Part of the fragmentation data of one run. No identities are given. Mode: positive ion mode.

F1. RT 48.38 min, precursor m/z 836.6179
95.025 3
184.059 100
185.027 17
256.280 3
261.793 3
307.301 3
412.271 3
464.238 3
564.473 5
577.705 3
578.614 9
591.664 3
632.606 3
654.475 21
654.793 5
660.029 3
693.121 4
698.865 4
738.038 8
776.668 4
777.578 4
778.689 27

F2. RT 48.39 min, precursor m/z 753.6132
86.069 3
102.024 2
183.993 100
185.042 32
186.042 8
354.956 4
424.762 2
466.888 2
495.490 3
508.859 2
523.909 3
535.966 2
550.875 8
570.477 16
620.065 2
737.541 5

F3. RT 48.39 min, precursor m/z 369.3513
54.976 4
57.002 17
71.100 22
73.067 29
83.001 5
91.084 26
101.082 45
111.031 75
129.055 100
147.057 44
148.988 7
150.989 4
166.943 4
168.992 2
268.808 4
269.177 3
285.015 43
298.992 5
301.057 8
355.046 14
357.670 16

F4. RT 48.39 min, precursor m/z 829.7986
81.083 5
85.055 3
109.016 11
184.154 24
202.171 3
294.880 2
523.232 7
523.605 30
524.224 3
539.967 3
569.355 2
570.510 100
571.211 2
589.920 4
593.440 2
628.861 3
646.487 10
770.452 7
812.100 2
829.803 13

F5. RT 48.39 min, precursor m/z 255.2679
54.918 48
56.970 100
69.035 40
83.052 30
85.072 20
95.015 36
97.078 34
99.048 16
107.082 13
109.002 23
111.083 22
114.067 38
122.996 19
125.138 21
142.002 33
153.001 18
173.061 13
181.040 14
195.132 23
199.130 35
227.097 20
237.165 16

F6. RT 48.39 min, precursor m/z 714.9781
383.773 76
398.817 33
399.722 15
424.752 17
425.784 97
440.813 35
466.916 11
467.495 20
467.911 79
482.874 38
508.862 16
509.832 100
513.768 27
514.137 11
525.906 11
541.903 45
562.936 25
563.882 25
577.837 72
590.863 16
604.890 35
605.274 24

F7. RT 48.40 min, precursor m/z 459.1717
88.104 15
91.032 46
91.975 13
148.995 64
150.074 27
159.172 27
167.066 80
168.058 28
220.981 53
222.127 51
225.064 72
226.006 91
239.110 65
240.109 100
280.969 21
281.306 12
282.125 15
295.087 24
299.161 52
300.002 73
370.041 32
383.231 33

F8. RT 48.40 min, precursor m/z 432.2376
81.094 5
83.027 8
90.937 4
95.125 8
99.024 9
102.090 16
119.036 100
129.103 4
135.060 36
158.986 4
184.097 4
196.814 5
214.972 4
229.937 4
301.053 5
309.101 5
343.995 9
360.949 4
361.977 15
362.325 7
390.137 5
414.179 6

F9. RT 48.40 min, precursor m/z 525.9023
355.785 5
356.763 2
357.980 2
371.776 43
398.736 6
399.719 100
426.688 2
441.818 32
483.759 8

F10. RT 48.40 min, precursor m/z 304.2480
54.920 18
56.903 6
69.049 100
84.005 7
88.085 12
94.948 5
99.056 29
113.134 41
122.984 4
135.116 5
141.968 10
150.898 5
159.880 5
205.075 5
208.806 4
212.175 7
215.033 20
215.995 5
224.967 4
243.990 9
276.246 5
287.205 4

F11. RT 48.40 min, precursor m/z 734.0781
73.936 9
102.134 100
384.738 20
396.835 11
427.375 10
441.530 10
451.826 10
468.775 14
483.976 13
488.813 9
510.943 15
511.374 9
515.006 19
542.883 20
549.766 12
551.853 9
568.972 13
578.598 19
592.179 10
610.605 9
647.808 9
674.284 11

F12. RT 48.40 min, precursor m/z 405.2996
57.005 37
71.050 94
81.004 26
84.959 25
99.068 37
121.023 23
122.941 20
148.979 81
171.117 24
222.149 54
223.006 47
223.974 45
225.927 74
226.987 55
228.013 51
239.980 38
298.165 100
299.216 24
300.076 35
301.897 29
363.128 37
369.379 19

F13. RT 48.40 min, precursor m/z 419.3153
57.040 39
59.078 8
71.032 33
72.089 23
73.935 10
78.916 8
83.018 9
85.005 17
86.043 7
102.104 6
148.977 41
149.987 16
171.062 100
172.089 75
180.025 8
236.858 13
259.106 9
361.358 13
375.943 6
379.024 13
403.435 7
403.940 5

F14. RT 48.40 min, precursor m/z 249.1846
56.944 89
58.062 39
58.932 44
70.972 18
81.041 56
101.026 64
105.092 28
107.076 29
114.902 28
134.130 22
137.157 25
143.032 17
148.002 41
149.095 18
166.008 17
177.125 25
191.933 24
194.008 100
204.005 41
207.996 23
231.850 19
232.153 59

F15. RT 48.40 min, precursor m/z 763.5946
101.912 7
145.170 5
161.924 4
183.139 4
184.060 100
184.817 6
185.141 18
186.079 31
186.910 5
250.222 5
273.124 7
286.219 11
412.887 8
440.524 5
499.864 5
507.952 4
520.365 7
589.511 9
620.680 7
639.356 3
652.676 5
746.571 6

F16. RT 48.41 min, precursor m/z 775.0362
314.252 19
315.353 58
383.709 35
397.737 15
399.044 16
425.859 61
440.801 36
466.957 17
467.891 53
482.884 49
508.884 11
509.892 100
513.870 51
514.908 13
525.888 16
537.004 11
541.904 64
563.778 18
577.947 53
590.932 26
605.011 65
714.991 57

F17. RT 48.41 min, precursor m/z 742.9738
183.851 12
383.771 22
411.768 39
412.109 10
427.056 16
440.754 12
452.666 9
453.750 53
467.682 11
468.816 33
494.955 11
495.847 47
510.832 58
511.263 19
524.936 20
537.865 100
542.789 10
560.876 9
577.659 12
619.412 10
619.933 82
700.808 12

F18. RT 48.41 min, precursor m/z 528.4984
86.055 2
89.091 2
102.062 100
103.117 27
104.135 15
184.064 20
336.805 3
501.412 2
511.460 4

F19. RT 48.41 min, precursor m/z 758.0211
166.823 9
184.101 100
221.250 8
239.082 10
299.056 43
354.929 13
356.853 19
358.899 21
384.748 27
399.750 8
400.842 9
414.733 8
415.180 12
426.697 13
427.062 11
429.073 13
441.666 12
468.653 11
469.063 15
510.870 24
525.906 9
552.918 40

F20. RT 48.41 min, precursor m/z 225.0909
54.905 100
69.077 2
73.040 22
83.039 54
100.062 4
121.065 2
209.175 3

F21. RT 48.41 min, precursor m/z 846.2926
72.918 13
88.093 15
167.056 28
184.055 24
197.105 13
221.115 51
224.998 67
238.996 100
281.157 14
286.187 100
295.107 66
299.169 64
313.128 30
338.991 17
356.740 15
428.806 15
436.203 14
478.880 16
575.529 18
665.835 20
784.655 13
787.454 19

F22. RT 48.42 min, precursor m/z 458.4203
74.071 23
84.956 13
88.110 93
102.139 43
120.994 11
127.101 100
153.003 27
181.109 33
184.066 6
185.010 22
194.086 6
198.981 8
203.175 70
217.200 6
284.321 7
308.268 78
329.212 6
354.869 13
359.445 7
381.443 8
387.219 6
412.683 6

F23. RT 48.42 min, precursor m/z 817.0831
86.113 4
184.044 100
185.117 8
355.844 14
357.376 5
383.955 18
399.867 12
425.824 5
466.895 9
467.959 10
480.723 5
495.060 9
520.848 5
524.879 26
526.011 5
535.666 10
551.496 9
551.911 23
580.892 6
583.750 17
584.195 6
769.287 5

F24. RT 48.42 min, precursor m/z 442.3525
56.979 5
58.909 26
59.992 4
70.996 4
82.998 4
88.060 100
99.028 42
100.059 24
102.139 77
117.127 9
158.849 6
175.212 5
181.101 8
270.812 3
288.042 4
301.074 4
352.897 6
353.264 16
359.109 3
382.332 5
400.164 7
424.229 3

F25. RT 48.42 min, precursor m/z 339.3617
56.949 86
67.043 19
68.991 82
70.001 26
71.089 68
81.053 49
83.062 91
84.082 24
85.086 32
85.992 24
95.095 81
97.012 100
98.070 45
100.098 34
109.095 32
111.062 51
113.996 18
121.037 42
135.122 21
139.137 19
304.210 35
322.302 37

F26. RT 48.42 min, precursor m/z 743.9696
88.100 54
102.067 25
184.072 92
287.332 36
387.864 18
395.904 18
415.389 19
429.772 20
445.471 20
456.467 19
456.979 18
457.741 27
472.947 22
486.930 19
487.862 17
499.169 18
513.837 23
515.149 25
541.893 66
606.091 18
622.704 20
623.849 100

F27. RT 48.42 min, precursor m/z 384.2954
56.958 31
58.997 100
68.940 8
71.047 18
83.038 20
95.113 21
97.107 8
102.110 40
114.936 21
117.128 45
144.995 8
147.051 11
175.102 12
213.147 9
214.144 20
219.208 15
295.029 8
303.091 9
328.036 24
356.230 17
356.736 43
366.162 12

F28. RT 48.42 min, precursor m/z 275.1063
56.982 12
70.991 20
95.125 11
105.023 100
107.063 8
111.105 7
121.122 20
123.144 15
131.095 6
135.153 8
137.006 18
147.030 7
148.997 24
150.888 9
159.149 7
173.179 7
187.102 9
197.053 26
201.132 7
215.054 9
217.242 18
257.184 14

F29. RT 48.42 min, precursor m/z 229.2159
42.964 2
54.976 11
56.922 7
69.024 37
73.099 6
83.097 7
84.024 2
88.073 16
95.065 5
99.015 3
100.043 100
104.968 4
107.997 3
111.117 4
113.120 3
114.039 23
115.071 13
123.084 3
129.158 2
141.976 5
151.019 7
211.019 3

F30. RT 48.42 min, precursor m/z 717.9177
357.089 20
358.802 30
386.682 73
400.982 19
426.815 19
427.790 44
428.720 75
443.869 41
470.783 89
479.948 19
484.726 27
485.742 45
495.671 27
512.864 100
516.755 41
523.768 86
544.925 26
565.932 34
566.801 27
580.918 63
594.144 22
608.069 78

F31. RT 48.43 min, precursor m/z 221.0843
54.917 4
57.074 3
68.931 2
73.088 19
73.973 3
74.954 8
88.966 3
91.081 21
92.019 2
93.003 12
95.052 4
107.026 5
111.054 3
121.108 4
123.070 3
135.112 3
139.076 3
145.110 2
149.018 100
177.088 7
208.973 7
210.874 3

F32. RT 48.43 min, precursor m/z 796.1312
104.030 17
184.042 90
281.106 14
326.036 13
417.308 17
428.754 13
469.849 12
477.176 14
512.925 21
528.120 18
530.160 21
536.874 14
554.928 100
555.955 20
585.162 15
586.971 37
601.033 14
615.346 23
659.143 12
683.782 13
746.746 15
765.394 20

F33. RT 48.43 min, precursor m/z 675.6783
135.065 7
147.006 11
161.030 13
175.196 5
184.024 28
355.790 15
369.309 100
382.868 5
383.885 16
384.323 4
398.841 10
424.948 6
425.894 13
440.959 7
466.968 4
467.829 26
468.247 7
482.793 9
509.862 30
524.848 27
552.006 34
583.911 4

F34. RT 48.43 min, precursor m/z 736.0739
74.093 62
88.066 87
103.066 18
383.749 45
415.702 14
425.695 28
440.086 16
440.759 15
467.861 39
470.996 15
496.654 18
509.872 21
510.282 13
513.183 27
524.663 29
527.837 13
544.912 17
551.853 100
552.455 25
621.063 20
638.438 14
664.748 13

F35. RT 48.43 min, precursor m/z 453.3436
71.047 8
81.088 6
95.113 12
100.084 10
102.139 51
201.860 7
209.170 15
210.186 15
226.087 7
227.085 6
239.027 7
239.935 5
326.108 9
334.952 5
336.310 20
337.039 6
355.403 8
369.054 10
381.197 6
425.166 8
435.370 100
435.813 11

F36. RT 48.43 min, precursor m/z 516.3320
70.939 2
74.048 7
88.125 88
89.037 25
100.939 3
102.114 100
111.917 2
119.113 21
121.834 3
202.922 2
235.141 2
245.033 2
292.305 3
313.203 2
326.108 3
327.031 3
327.381 12
355.310 15
380.033 2
411.319 5
459.866 3
470.296 3

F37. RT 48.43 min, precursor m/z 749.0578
102.109 100
175.049 15
271.243 18
317.232 23
358.175 26
398.690 24
405.159 19
426.766 15
441.368 15
441.967 17
459.741 17
485.577 26
522.754 18
523.501 23
564.890 17
582.850 20
587.314 30
625.733 23
629.873 16
693.413 16
705.567 32
733.640 15

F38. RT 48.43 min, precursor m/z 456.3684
56.963 3
70.947 5
74.061 13
101.096 6
102.098 100
113.132 3
123.077 4
131.152 5
149.134 3
166.991 4
168.209 3
168.807 3
189.206 4
231.092 19
232.104 5
277.002 6
284.258 4
306.302 7
356.930 4
414.154 3
420.672 4
438.268 6

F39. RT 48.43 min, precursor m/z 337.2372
56.981 52
58.954 24
68.997 14
81.071 9
82.981 10
87.020 42
95.126 28
97.060 15
100.961 13
111.042 9
123.025 16
137.159 9
147.055 9
165.108 8
175.193 25
221.203 37
235.042 11
249.164 29
259.189 10
277.224 33
319.054 17
337.242 100

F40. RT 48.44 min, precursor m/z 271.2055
54.935 26
57.066 31
71.036 21
81.108 30
83.034 16
88.062 69
95.015 16
96.993 31
98.970 27
103.045 13
109.102 29
121.042 27
123.037 19
130.092 42
135.151 16
142.011 100
147.031 18
149.049 18
187.129 13
201.045 18
211.171 18
229.061 43

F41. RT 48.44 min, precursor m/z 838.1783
183.989 100
222.254 25
290.187 20
357.680 26
359.726 29
442.680 20
450.398 23
468.937 22
483.729 27
484.560 27
509.506 22
510.804 22
513.217 20
550.638 20
552.723 29
553.132 54
597.962 21
601.811 23
655.495 25
666.735 32
780.772 23
803.365 22

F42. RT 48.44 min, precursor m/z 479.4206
72.892 14
88.035 58
142.088 100
148.945 15
167.074 20
167.963 24
227.060 33
228.071 15
239.028 20
239.983 16
241.079 31
241.990 18
295.126 15
297.070 23
298.110 35
298.701 16
299.165 14
299.864 19
300.930 23
301.978 28
334.850 16
372.188 40

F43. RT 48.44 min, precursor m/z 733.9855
74.004 18
184.002 100
185.187 21
423.797 20
425.916 13
429.156 15
442.860 17
468.773 17
477.705 14
484.075 13
495.806 18
509.850 15
510.928 38
511.398 17
515.270 19
522.693 17
526.798 19
533.454 14
538.036 14
542.914 29
564.765 15
618.848 13

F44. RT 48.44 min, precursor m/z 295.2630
56.934 10
72.971 23
91.127 24
221.171 3
225.026 100
227.003 17
249.102 3
277.085 2

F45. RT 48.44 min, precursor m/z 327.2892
57.033 18
58.951 5
70.997 9
84.962 6
88.064 4
94.974 15
98.950 100
121.059 5
136.982 7
152.163 8
153.030 22
171.120 9
174.926 20
207.180 5
215.013 9
228.082 10
228.949 11
232.968 44
243.011 9
251.064 15
267.032 6
309.218 11

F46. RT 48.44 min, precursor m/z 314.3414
54.897 52
57.031 9
68.924 2
70.953 2
78.938 3
80.991 31
82.976 3
88.070 3
91.064 100
92.055 65
97.031 2
99.068 7
111.073 2
148.992 50
149.971 31
153.175 2
225.064 66
225.932 5

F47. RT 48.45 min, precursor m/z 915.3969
142.066 100
339.336 12
364.361 6
384.883 8
468.770 6
507.559 10
514.265 8
528.069 7
532.101 6
546.735 12
548.799 11
551.486 6
586.332 6
588.158 9
723.822 6
731.928 6
759.015 6
763.168 7
771.709 11
825.727 8
830.437 6
897.681 7

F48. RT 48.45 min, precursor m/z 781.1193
88.113 100
89.093 11
146.928 25
184.092 41
355.695 12
383.753 14
412.782 12
425.775 30
439.941 11
473.911 11
482.812 11
510.053 52
515.950 16
524.707 19
525.039 14
551.982 95
556.822 12
576.564 16
583.782 33
587.788 17
598.460 45
722.552 29

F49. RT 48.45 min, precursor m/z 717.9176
88.117 89
184.041 75
356.771 50
359.684 48
402.082 53
428.699 61
430.046 61
444.790 61
454.429 63
471.068 52
471.780 73
480.790 49
496.848 99
510.827 66
513.732 95
517.831 65
518.480 58
524.840 100
545.041 68
545.828 70
552.957 83
581.945 64

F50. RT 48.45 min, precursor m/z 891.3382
95.029 9
102.103 8
159.807 7
236.269 7
313.947 11
314.277 100
321.708 12
400.888 8
514.811 9
521.301 7
545.045 9
566.089 9
592.446 18
595.659 12
604.845 8
619.877 10
631.886 8
674.671 13
719.256 11
747.443 10
778.094 10
874.271 25

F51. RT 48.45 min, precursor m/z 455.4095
57.023 13
71.045 11
102.023 41
109.105 12
123.014 13
141.073 10
149.112 20
153.026 7
166.963 9
174.964 6
231.177 100
284.357 13
299.215 12
314.181 7
342.913 8
354.236 10
355.830 23
357.850 21
385.856 13
423.239 11
437.321 14
446.888 8

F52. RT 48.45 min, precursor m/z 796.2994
184.138 100
185.048 4
186.034 3
356.988 3
426.861 6
441.690 5
467.788 3
483.915 3
485.029 3
510.833 6
511.249 3
523.319 3
523.807 9
525.919 12
537.545 3
551.761 6
552.921 35
557.536 3
584.878 16
593.540 3
613.436 9
737.513 3

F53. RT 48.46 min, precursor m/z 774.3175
184.045 12
315.364 65
316.359 32
384.750 40
385.157 14
400.804 19
426.862 55
441.891 16
468.875 49
483.864 18
484.797 10
510.934 100
514.843 38
515.627 11
526.976 17
537.972 10
542.898 51
552.981 18
578.999 46
591.920 28
605.986 34
716.029 42

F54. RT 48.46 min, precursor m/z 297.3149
55.027 80
56.958 42
69.059 21
71.082 19
72.973 24
81.079 45
83.049 20
85.041 11
92.978 11
97.083 15
111.113 8
121.087 12
135.076 7
139.127 8
225.072 72
225.980 19
226.991 100
228.938 15
267.208 7
279.075 9
281.040 15
282.961 23

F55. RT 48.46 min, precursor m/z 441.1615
59.028 31
59.974 12
73.986 12
86.054 8
88.077 100
99.014 84
100.052 30
102.104 52
117.078 22
158.951 7
175.081 10
242.237 7
352.291 9
352.985 31
355.856 10
358.009 15
359.109 10
371.706 52
372.199 12
382.127 15
399.686 14
400.134 6

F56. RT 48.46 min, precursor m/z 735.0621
74.092 8
88.110 30
102.106 100
383.743 7
399.129 7
426.709 10
427.022 9
468.701 21
469.034 9
499.954 8
510.885 24
514.703 8
525.885 29
526.709 8
537.943 8
551.938 8
552.808 65
557.576 13
584.786 19
616.992 9
621.747 8
658.864 16

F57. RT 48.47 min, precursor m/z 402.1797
54.971 4
73.029 6
99.035 100
100.107 38
129.050 6
149.083 9
149.973 4
157.012 4
167.019 10
171.116 11
221.143 11
222.021 12
225.038 28
225.994 31
239.044 20
240.101 15
295.220 5
296.063 29
299.072 6
300.075 11
313.114 4
314.078 14

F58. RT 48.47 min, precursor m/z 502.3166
60.013 2
73.993 12
74.978 3
88.059 100
89.026 6
95.075 3
96.945 3
119.154 3
121.136 4
133.086 6
165.039 3
201.870 7
228.996 3
308.381 9
327.013 2
397.361 5
415.336 2
443.205 5
467.447 2

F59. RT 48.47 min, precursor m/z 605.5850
66.951 11
69.084 9
70.963 15
81.013 44
83.106 22
85.090 12
93.038 9
95.062 52
97.033 36
102.084 9
108.973 35
135.115 8
149.018 8
264.196 30
272.304 8
299.267 71
341.307 8
346.380 100
499.772 9
563.970 13
570.502 58
570.943 11

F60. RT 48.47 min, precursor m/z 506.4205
74.053 3
88.084 100
264.252 2
300.341 2
362.132 3
398.857 4
418.683 3

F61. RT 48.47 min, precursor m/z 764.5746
97.051 2
103.091 10
124.921 2
184.141 100
217.149 2
247.138 3
255.096 3
356.175 2
401.374 2
423.877 4
440.881 2
493.542 2
495.437 5
521.419 3
559.117 2
625.647 9
679.259 2
679.705 2
692.394 3
695.410 2

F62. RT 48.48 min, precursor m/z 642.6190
85.104 7
128.931 5
149.168 9
175.075 8
189.066 6
200.903 8
203.216 4
215.023 6
221.167 6
243.148 10
271.077 5
341.119 11
369.404 100
386.348 5
435.470 5
439.680 4
448.349 4
513.353 6
514.057 8
567.391 6
589.629 7
607.637 9

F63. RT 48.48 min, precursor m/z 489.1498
73.924 30
102.005 19
103.080 28
104.994 100
119.083 25
122.995 28
181.085 17
248.972 12
318.269 12
320.937 15
328.187 15
363.237 12
393.095 27
398.128 16
400.779 32
401.796 11
404.839 22
411.221 22
414.743 12
418.967 79
422.079 13
471.254 15

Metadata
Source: Homo sapiens
Mass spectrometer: Orbitrap Eclipse
This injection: material: plasma (NIST SRM 1950 reference material); method: MS/MS in quadrupole linear ion trap
Study: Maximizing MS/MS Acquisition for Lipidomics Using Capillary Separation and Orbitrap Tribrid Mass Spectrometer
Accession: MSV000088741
